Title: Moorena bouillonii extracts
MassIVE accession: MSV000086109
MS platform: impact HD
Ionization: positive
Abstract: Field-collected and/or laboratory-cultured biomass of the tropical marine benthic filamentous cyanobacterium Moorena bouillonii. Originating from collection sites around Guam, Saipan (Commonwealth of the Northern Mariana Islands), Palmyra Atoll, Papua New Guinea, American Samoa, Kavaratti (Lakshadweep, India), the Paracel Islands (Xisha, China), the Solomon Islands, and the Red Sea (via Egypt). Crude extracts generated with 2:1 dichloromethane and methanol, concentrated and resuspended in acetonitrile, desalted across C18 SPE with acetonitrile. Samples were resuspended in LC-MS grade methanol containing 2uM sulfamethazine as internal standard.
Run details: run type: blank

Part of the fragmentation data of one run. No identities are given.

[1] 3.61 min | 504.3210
263.0301(7%)
319.1027(49%)
320.1053(8%)
375.1653(100%)
376.1711(26%)
393.1853(6%)
431.2307(27%)
432.2343(8%)
451.2054(5%)
487.3011(8%)

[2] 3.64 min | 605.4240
509.2855(3%)
605.4231(100%)

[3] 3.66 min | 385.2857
324.3159(16%)
325.3165(3%)
385.2853(100%)

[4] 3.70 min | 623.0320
125.9659(3%)
289.9320(5%)
329.9488(4%)
331.9447(10%)
333.9408(4%)
351.9521(7%)
353.9469(4%)
393.9644(19%)
395.9615(4%)
413.9715(11%)
415.9669(11%)
455.9829(17%)
457.9791(5%)
475.9900(19%)
477.9858(31%)
540.0038(87%)
541.0072(10%)
558.0148(27%)
559.0164(3%)
623.0319(100%)

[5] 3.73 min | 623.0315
289.9318(5%)
331.9455(9%)
351.9510(7%)
373.9565(4%)
393.9641(18%)
413.9708(12%)
415.9675(11%)
455.9831(16%)
457.9800(4%)
475.9911(17%)
477.9854(30%)
478.9844(3%)
540.0043(82%)
541.0070(10%)
558.0159(26%)
623.0318(100%)

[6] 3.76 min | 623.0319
289.9312(5%)
291.9263(4%)
331.9446(9%)
351.9517(7%)
353.9471(4%)
393.9642(17%)
413.9709(12%)
415.9675(10%)
455.9833(16%)
457.9782(4%)
475.9904(18%)
477.9859(31%)
540.0041(85%)
541.0056(11%)
558.0157(27%)
623.0321(100%)

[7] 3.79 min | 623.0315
269.9245(4%)
289.9319(6%)
329.9491(4%)
331.9445(10%)
351.9518(7%)
353.9463(4%)
373.9563(4%)
393.9641(19%)
413.9708(12%)
415.9667(13%)
455.9829(15%)
457.9787(5%)
475.9903(19%)
477.9854(32%)
540.0041(84%)
541.0060(9%)
558.0154(26%)
559.0159(4%)
623.0320(100%)

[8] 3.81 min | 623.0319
289.9311(6%)
331.9450(9%)
351.9513(7%)
353.9471(4%)
393.9646(17%)
413.9707(11%)
415.9663(11%)
455.9832(15%)
457.9784(5%)
475.9907(19%)
477.9862(30%)
540.0043(81%)
541.0072(9%)
558.0153(27%)
623.0322(100%)

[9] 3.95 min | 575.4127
531.2574(4%)
572.0300(4%)
575.4128(100%)

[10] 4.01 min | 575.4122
572.0353(4%)
575.4120(100%)

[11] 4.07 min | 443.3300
109.0747(3%)
441.2835(3%)
443.3301(100%)

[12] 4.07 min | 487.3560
263.0304(5%)
370.2431(26%)
371.2476(6%)
372.2352(8%)
375.1619(8%)
376.1645(5%)
452.2494(10%)
485.1094(6%)
487.3576(100%)

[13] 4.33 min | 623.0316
289.9318(6%)
331.9447(9%)
351.9517(7%)
353.9471(4%)
393.9639(18%)
413.9713(12%)
415.9667(12%)
455.9827(15%)
457.9788(5%)
475.9904(17%)
477.9857(30%)
478.9848(4%)
540.0038(78%)
541.0070(9%)
558.0156(25%)
623.0322(100%)

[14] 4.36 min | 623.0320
269.9247(4%)
287.9364(4%)
289.9315(6%)
290.9156(4%)
331.9450(9%)
351.9507(7%)
353.9477(4%)
373.9572(4%)
393.9644(18%)
413.9714(11%)
415.9665(11%)
455.9831(16%)
457.9794(6%)
475.9905(20%)
477.9856(32%)
540.0042(82%)
541.0068(10%)
558.0151(25%)
623.0314(100%)

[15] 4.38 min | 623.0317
269.9245(4%)
289.9314(5%)
331.9445(10%)
351.9510(6%)
353.9473(4%)
373.9572(4%)
393.9645(18%)
413.9712(13%)
415.9666(11%)
455.9834(16%)
457.9789(5%)
475.9903(19%)
477.9851(32%)
478.9806(4%)
540.0038(85%)
541.0063(10%)
558.0148(27%)
623.0317(100%)

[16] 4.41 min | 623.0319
269.9238(4%)
289.9324(5%)
331.9431(9%)
351.9522(7%)
353.9479(4%)
393.9638(17%)
413.9715(10%)
415.9667(10%)
455.9829(15%)
457.9799(5%)
475.9900(17%)
477.9858(30%)
478.9855(4%)
540.0039(80%)
541.0075(9%)
558.0150(27%)
559.0171(4%)
623.0316(100%)

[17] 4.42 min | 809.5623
809.5646(100%)

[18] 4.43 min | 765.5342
762.7184(4%)
765.5380(100%)

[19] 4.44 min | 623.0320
287.9353(4%)
289.9314(5%)
290.9158(4%)
331.9445(9%)
351.9517(7%)
353.9469(4%)
373.9567(4%)
393.9641(19%)
395.9605(4%)
413.9718(13%)
415.9661(11%)
455.9832(17%)
457.9792(5%)
475.9900(20%)
477.9857(33%)
478.9836(4%)
540.0045(85%)
541.0063(10%)
558.0149(27%)
623.0317(100%)

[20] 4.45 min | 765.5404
762.7120(5%)
765.5335(100%)

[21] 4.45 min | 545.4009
115.0478(4%)
494.0043(5%)
542.5661(9%)
545.4023(100%)

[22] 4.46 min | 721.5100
718.6455(3%)
719.6572(3%)
721.5088(100%)

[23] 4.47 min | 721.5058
718.6558(7%)
719.6537(2%)
721.5098(100%)

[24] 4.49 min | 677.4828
674.6573(1%)
677.4826(100%)

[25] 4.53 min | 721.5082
718.6400(7%)
719.6370(4%)
721.5071(100%)

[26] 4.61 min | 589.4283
135.0923(2%)
558.0167(10%)
587.6356(2%)
589.4274(100%)

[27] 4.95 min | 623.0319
287.9361(4%)
289.9312(6%)
331.9443(9%)
333.9395(4%)
351.9517(7%)
353.9471(4%)
393.9639(21%)
413.9711(12%)
415.9667(12%)
455.9838(15%)
457.9790(5%)
475.9893(19%)
477.9854(33%)
478.9831(4%)
540.0041(84%)
541.0068(9%)
558.0151(26%)
623.0313(100%)

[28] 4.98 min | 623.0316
289.9320(5%)
331.9449(9%)
351.9514(7%)
393.9646(16%)
413.9713(13%)
415.9667(11%)
455.9832(15%)
457.9791(5%)
475.9903(18%)
477.9859(31%)
478.9846(4%)
540.0040(81%)
541.0073(11%)
558.0151(25%)
623.0317(100%)

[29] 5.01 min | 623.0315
289.9319(5%)
291.9278(4%)
331.9453(9%)
351.9515(7%)
353.9479(4%)
393.9644(15%)
413.9708(10%)
415.9667(11%)
455.9832(14%)
457.9782(5%)
475.9897(17%)
477.9852(30%)
540.0040(79%)
541.0062(10%)
558.0150(25%)
623.0320(100%)

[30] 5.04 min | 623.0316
125.9669(4%)
269.9232(4%)
287.9359(4%)
289.9317(6%)
331.9440(11%)
351.9530(8%)
353.9479(4%)
373.9567(5%)
393.9637(19%)
395.9591(4%)
413.9699(12%)
415.9662(13%)
455.9821(17%)
457.9788(5%)
475.9904(19%)
477.9854(32%)
478.9844(4%)
540.0044(85%)
541.0055(10%)
558.0148(29%)
623.0313(100%)

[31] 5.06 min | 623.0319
125.9663(4%)
287.9356(4%)
289.9307(5%)
331.9445(9%)
333.9404(4%)
351.9520(7%)
353.9472(4%)
393.9639(19%)
413.9714(11%)
415.9670(11%)
455.9832(18%)
457.9790(6%)
475.9897(18%)
477.9854(32%)
478.9867(4%)
540.0038(86%)
541.0063(10%)
558.0151(27%)
623.0314(100%)

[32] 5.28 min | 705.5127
197.0607(3%)
585.5595(6%)
702.5937(4%)
702.6578(5%)
702.7119(3%)
703.6404(7%)
705.5122(100%)

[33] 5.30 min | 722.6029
105.0408(9%)
242.8349(5%)
600.5354(5%)
719.5166(5%)
719.6587(10%)
720.5986(5%)
720.6697(13%)
722.6012(100%)

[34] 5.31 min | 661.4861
495.2568(3%)
536.4960(3%)
658.6310(4%)
659.4874(3%)
659.6611(4%)
661.4880(100%)

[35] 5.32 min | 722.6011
104.0330(9%)
105.0419(17%)
599.5792(5%)
601.5312(6%)
719.5295(14%)
719.6664(14%)
720.5303(10%)
720.5810(6%)
720.6633(20%)
722.6007(100%)

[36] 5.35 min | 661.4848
135.0942(4%)
237.1320(4%)
311.2809(4%)
658.6537(5%)
661.4867(100%)

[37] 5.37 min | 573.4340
206.8783(2%)
570.5972(11%)
571.5994(6%)
573.4326(100%)

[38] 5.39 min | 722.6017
104.0327(6%)
105.0413(21%)
161.1104(5%)
224.1408(5%)
718.6487(6%)
719.5042(6%)
719.6528(16%)
720.6633(17%)
722.5980(100%)

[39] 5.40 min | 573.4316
570.5948(16%)
571.4257(4%)
571.6030(9%)
573.4314(100%)

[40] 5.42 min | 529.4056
283.2517(6%)
529.4055(100%)

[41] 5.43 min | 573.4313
109.0765(4%)
570.5941(21%)
571.5937(8%)
573.4316(100%)

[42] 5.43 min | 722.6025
105.0408(8%)
221.0964(5%)
599.5808(7%)
600.5273(4%)
719.6543(22%)
720.4748(4%)
720.5461(4%)
720.6627(19%)
722.6031(100%)

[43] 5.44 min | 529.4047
105.0435(4%)
119.0589(4%)
527.3856(3%)
529.4065(100%)

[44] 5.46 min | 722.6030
104.0347(4%)
105.0415(10%)
599.5734(10%)
600.5293(7%)
719.6623(14%)
720.5662(4%)
720.6660(17%)
722.6012(100%)

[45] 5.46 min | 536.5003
94.0357(9%)
107.0594(6%)
108.0518(5%)
119.0586(5%)
262.2405(100%)
263.2415(14%)
264.2562(18%)
280.2545(13%)
281.2559(6%)
311.2836(7%)
518.4882(6%)
533.2717(5%)
534.2578(5%)
534.5045(5%)

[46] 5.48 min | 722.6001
104.0355(6%)
105.0420(7%)
599.5723(6%)
600.5231(9%)
600.5845(11%)
719.4974(5%)
719.5839(5%)
719.6619(14%)
720.5782(7%)
720.6630(15%)
722.6021(100%)

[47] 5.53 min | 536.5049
94.0378(7%)
96.0515(8%)
132.9610(5%)
262.2400(100%)
263.2449(19%)
264.2545(17%)
265.2587(5%)
280.2520(8%)
533.2497(5%)

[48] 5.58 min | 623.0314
269.9233(4%)
287.9348(3%)
289.9314(5%)
290.9153(4%)
329.9492(3%)
331.9445(10%)
333.9405(4%)
351.9518(7%)
353.9479(5%)
373.9570(4%)
393.9638(18%)
395.9600(4%)
413.9707(12%)
415.9660(11%)
455.9829(16%)
457.9804(5%)
475.9899(18%)
477.9856(31%)
540.0037(80%)
541.0056(9%)
558.0161(25%)
623.0316(100%)

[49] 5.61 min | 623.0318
269.9238(4%)
289.9315(5%)
291.9274(4%)
329.9471(4%)
331.9450(10%)
351.9514(6%)
353.9471(4%)
373.9564(4%)
393.9644(19%)
413.9712(11%)
415.9665(12%)
455.9835(18%)
457.9789(5%)
475.9898(19%)
477.9863(31%)
478.9827(4%)
540.0041(85%)
541.0070(10%)
558.0156(27%)
623.0316(100%)

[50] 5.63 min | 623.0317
269.9247(4%)
289.9317(6%)
290.9164(4%)
331.9446(10%)
351.9523(7%)
353.9470(4%)
393.9641(18%)
413.9716(11%)
415.9667(10%)
455.9832(15%)
457.9795(5%)
475.9904(18%)
477.9855(31%)
478.9834(4%)
540.0036(84%)
541.0070(10%)
558.0156(26%)
623.0314(100%)

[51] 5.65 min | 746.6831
380.3784(7%)
627.6125(5%)
709.3894(10%)
743.6022(5%)
743.6600(6%)
743.7354(8%)
744.6678(32%)
746.6829(100%)

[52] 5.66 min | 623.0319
269.9250(4%)
289.9311(5%)
331.9448(9%)
351.9516(7%)
353.9473(4%)
393.9644(19%)
413.9713(12%)
415.9666(12%)
455.9837(17%)
457.9792(6%)
475.9899(18%)
477.9861(34%)
478.9828(4%)
540.0045(85%)
541.0059(10%)
558.0146(27%)
623.0327(100%)

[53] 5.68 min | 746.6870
123.0160(5%)
184.0524(4%)
369.1803(4%)
627.6079(8%)
664.0533(7%)
709.3797(5%)
743.5435(4%)
743.6143(5%)
743.6495(7%)
744.6691(15%)
746.6821(100%)

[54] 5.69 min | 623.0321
269.9236(4%)
287.9358(4%)
289.9319(6%)
331.9439(9%)
351.9524(7%)
353.9467(4%)
373.9573(4%)
393.9641(18%)
395.9608(4%)
413.9710(12%)
415.9676(11%)
455.9835(15%)
457.9807(5%)
475.9899(19%)
477.9855(33%)
478.9829(4%)
540.0043(82%)
541.0054(10%)
558.0152(27%)
623.0317(100%)

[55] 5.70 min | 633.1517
97.0712(4%)
223.0482(12%)
224.0462(5%)
225.0435(4%)
284.9937(3%)
287.0007(4%)
299.0492(3%)
300.0479(4%)
301.0470(7%)
355.0666(7%)
356.0630(8%)
357.0605(15%)
358.0594(4%)
359.0178(3%)
360.0186(4%)
361.0168(4%)
373.0863(3%)
630.5394(4%)
630.5863(4%)
631.5551(3%)
631.5984(3%)
633.1494(100%)

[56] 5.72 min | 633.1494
223.0478(9%)
224.0482(7%)
225.0263(5%)
225.0449(6%)
284.9970(5%)
286.9996(4%)
299.0551(3%)
300.0480(4%)
301.0497(8%)
302.0495(3%)
355.0606(13%)
356.0608(10%)
357.0623(19%)
358.0595(5%)
359.0237(4%)
360.0225(3%)
361.0172(3%)
375.0791(3%)
630.5543(3%)
630.6127(4%)
631.6141(3%)
633.1503(100%)

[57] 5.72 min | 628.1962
73.0135(8%)
223.0477(50%)
224.0467(11%)
225.0267(23%)
226.0288(10%)
266.9821(8%)
281.0404(10%)
284.9956(36%)
285.9975(11%)
299.0505(48%)
300.0484(13%)
303.0106(8%)
355.0612(100%)
356.0616(47%)
357.0566(19%)
359.0211(26%)
360.0208(7%)
361.0178(7%)
371.0931(15%)
373.0880(11%)
429.0870(8%)
625.0431(10%)

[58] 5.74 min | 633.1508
223.0493(6%)
224.0465(5%)
225.0271(7%)
284.9969(6%)
285.9950(8%)
287.0000(8%)
299.0512(5%)
300.0521(5%)
301.0478(6%)
355.0614(12%)
356.0581(4%)
357.0606(21%)
359.0259(5%)
359.0641(4%)
360.0234(5%)
361.0208(6%)
371.0978(4%)
373.0884(3%)
431.0803(4%)
630.5850(6%)
631.5980(4%)
633.1500(100%)

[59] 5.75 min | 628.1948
73.0147(7%)
91.0274(6%)
167.0357(7%)
223.0479(44%)
224.0497(12%)
225.0250(22%)
266.9845(11%)
281.0392(10%)
284.9982(31%)
285.9990(11%)
299.0499(51%)
300.0520(9%)
355.0620(100%)
356.0625(37%)
357.0594(20%)
358.0574(8%)
359.0219(26%)
361.0177(7%)
371.0956(21%)
372.0950(6%)
373.0773(9%)
625.0318(15%)

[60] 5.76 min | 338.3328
88.0455(4%)
95.0588(4%)
107.0579(4%)
164.0251(4%)
256.2498(100%)
257.2523(16%)
338.3313(20%)

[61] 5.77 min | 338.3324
88.0463(5%)
102.0623(3%)
184.8714(4%)
209.0614(4%)
256.2499(100%)
257.2537(16%)
336.1830(5%)
338.3307(26%)

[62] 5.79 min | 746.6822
105.0435(6%)
193.0659(4%)
255.1076(5%)
558.0074(4%)
625.5882(6%)
627.6113(8%)
628.6138(4%)
664.0520(5%)
743.5632(4%)
743.6465(4%)
743.6881(6%)
743.7503(8%)
744.6723(19%)
746.6849(100%)

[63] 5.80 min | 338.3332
97.0713(5%)
116.0810(5%)
158.1319(4%)
256.2493(100%)
257.2516(17%)
296.3225(6%)
338.3314(19%)
